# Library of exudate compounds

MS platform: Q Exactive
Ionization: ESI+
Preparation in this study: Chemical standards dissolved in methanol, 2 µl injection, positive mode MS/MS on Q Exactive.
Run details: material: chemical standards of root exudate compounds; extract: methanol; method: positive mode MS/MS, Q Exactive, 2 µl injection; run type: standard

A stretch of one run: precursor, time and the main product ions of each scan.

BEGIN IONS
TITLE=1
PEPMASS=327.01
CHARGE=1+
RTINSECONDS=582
98.985 999
174.993 583
251.001 227
END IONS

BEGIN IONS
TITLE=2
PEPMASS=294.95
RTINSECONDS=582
70.962 26
74.875 28
157.050 110
164.918 31
184.020 217
203.092 124
240.083 64
250.989 138
269.036 59
294.953 999
END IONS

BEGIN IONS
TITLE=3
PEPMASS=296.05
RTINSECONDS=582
88.077 169
164.924 43
184.020 999
232.966 43
240.082 477
250.990 335
269.036 197
291.984 42
END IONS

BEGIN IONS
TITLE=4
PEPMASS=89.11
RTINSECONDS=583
70.066 135
72.045 155
72.082 999
END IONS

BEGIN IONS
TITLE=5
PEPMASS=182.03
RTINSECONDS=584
98.976 843
99.980 47
116.987 999
117.990 56
134.997 850
136.001 44
136.076 55
140.002 93
153.007 95
158.013 131
165.055 43
END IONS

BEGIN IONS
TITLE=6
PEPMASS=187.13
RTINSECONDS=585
83.087 100
88.022 727
104.993 589
142.069 41
187.127 999
END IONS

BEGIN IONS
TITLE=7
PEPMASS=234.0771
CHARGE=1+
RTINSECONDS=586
88.022 34
112.074 169
144.993 751
173.082 79
210.900 34
217.108 273
234.078 999
END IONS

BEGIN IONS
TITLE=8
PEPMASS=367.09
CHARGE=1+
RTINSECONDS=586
59.061 999
60.057 120
309.042 107
END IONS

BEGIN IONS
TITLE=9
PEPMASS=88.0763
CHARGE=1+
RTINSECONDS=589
70.066 241
72.045 71
72.082 370
88.077 999
END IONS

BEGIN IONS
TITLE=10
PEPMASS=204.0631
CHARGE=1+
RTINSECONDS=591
57.071 28
119.980 33
121.967 16
149.024 353
163.969 329
179.978 16
181.980 174
204.064 999
END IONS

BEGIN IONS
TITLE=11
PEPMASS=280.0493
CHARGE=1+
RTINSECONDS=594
57.071 136
149.024 999
150.027 182
184.005 60
220.029 43
235.028 68
238.039 560
253.039 42
256.050 735
257.053 49
280.050 580
END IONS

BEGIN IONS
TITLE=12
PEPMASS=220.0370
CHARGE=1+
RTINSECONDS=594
61.925 71
90.056 448
129.054 80
184.098 134
202.109 147
203.144 212
205.160 999
END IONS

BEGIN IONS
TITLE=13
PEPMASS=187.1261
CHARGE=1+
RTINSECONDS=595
83.086 134
88.022 859
104.993 273
105.049 43
142.069 41
170.021 83
187.127 999
END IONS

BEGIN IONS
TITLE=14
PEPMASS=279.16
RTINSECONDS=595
57.071 107
149.024 999
150.027 57
205.087 41
238.039 284
256.050 381
END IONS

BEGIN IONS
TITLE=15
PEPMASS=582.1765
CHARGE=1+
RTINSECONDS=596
238.039 119
256.050 123
401.104 999
402.107 91
419.114 40
582.178 62
END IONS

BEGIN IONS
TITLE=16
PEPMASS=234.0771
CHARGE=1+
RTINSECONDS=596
112.074 167
144.994 708
234.078 999
END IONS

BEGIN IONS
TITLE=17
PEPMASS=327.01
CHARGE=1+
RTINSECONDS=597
98.985 999
174.993 547
251.001 222
END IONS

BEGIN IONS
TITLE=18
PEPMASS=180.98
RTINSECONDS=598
98.976 54
116.986 68
119.050 106
123.045 227
134.997 53
136.076 999
147.044 164
165.055 741
END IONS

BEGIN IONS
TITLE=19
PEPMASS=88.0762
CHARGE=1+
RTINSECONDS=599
70.066 240
72.045 72
72.082 399
88.077 999
END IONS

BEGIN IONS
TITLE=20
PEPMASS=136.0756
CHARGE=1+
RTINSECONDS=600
91.055 767
92.058 45
118.066 39
119.050 607
120.053 32
136.076 999
END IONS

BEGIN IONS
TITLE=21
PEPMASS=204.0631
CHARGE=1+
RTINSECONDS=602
57.071 18
61.046 12
119.979 21
149.024 284
163.969 176
181.980 91
204.064 999
END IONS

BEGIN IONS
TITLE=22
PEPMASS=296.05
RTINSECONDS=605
88.077 183
184.020 999
193.897 53
232.965 61
240.082 525
250.006 65
250.988 290
269.035 211
END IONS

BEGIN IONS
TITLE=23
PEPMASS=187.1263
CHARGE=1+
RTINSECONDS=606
83.086 144
88.022 818
104.993 437
142.069 37
170.022 37
187.127 999
END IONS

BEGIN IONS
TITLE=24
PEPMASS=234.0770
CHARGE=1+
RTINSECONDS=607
88.022 46
112.074 186
144.994 761
173.081 50
217.108 209
234.078 999
END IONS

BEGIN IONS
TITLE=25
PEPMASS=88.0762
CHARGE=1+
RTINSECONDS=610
70.066 255
72.045 65
72.082 373
88.077 999
END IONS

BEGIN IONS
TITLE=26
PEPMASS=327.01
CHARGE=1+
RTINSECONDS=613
98.985 999
174.993 519
251.001 201
END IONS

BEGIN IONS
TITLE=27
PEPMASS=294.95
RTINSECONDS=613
95.958 21
101.060 34
184.020 204
203.092 39
240.083 101
250.004 26
250.989 144
269.035 43
294.953 999
END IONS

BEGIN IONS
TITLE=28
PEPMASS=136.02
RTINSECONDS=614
73.065 8
91.055 193
107.050 9
119.050 150
136.022 999
END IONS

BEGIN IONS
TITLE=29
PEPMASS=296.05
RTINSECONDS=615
88.077 199
184.020 999
212.873 45
232.965 77
240.083 648
250.989 496
269.036 307
END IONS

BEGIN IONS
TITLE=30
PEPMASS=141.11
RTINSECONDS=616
56.966 61
58.066 125
71.061 90
85.077 544
98.072 329
98.976 457
99.979 70
112.088 999
113.091 43
116.987 471
117.990 95
119.020 97
124.087 43
134.997 418
136.001 80
END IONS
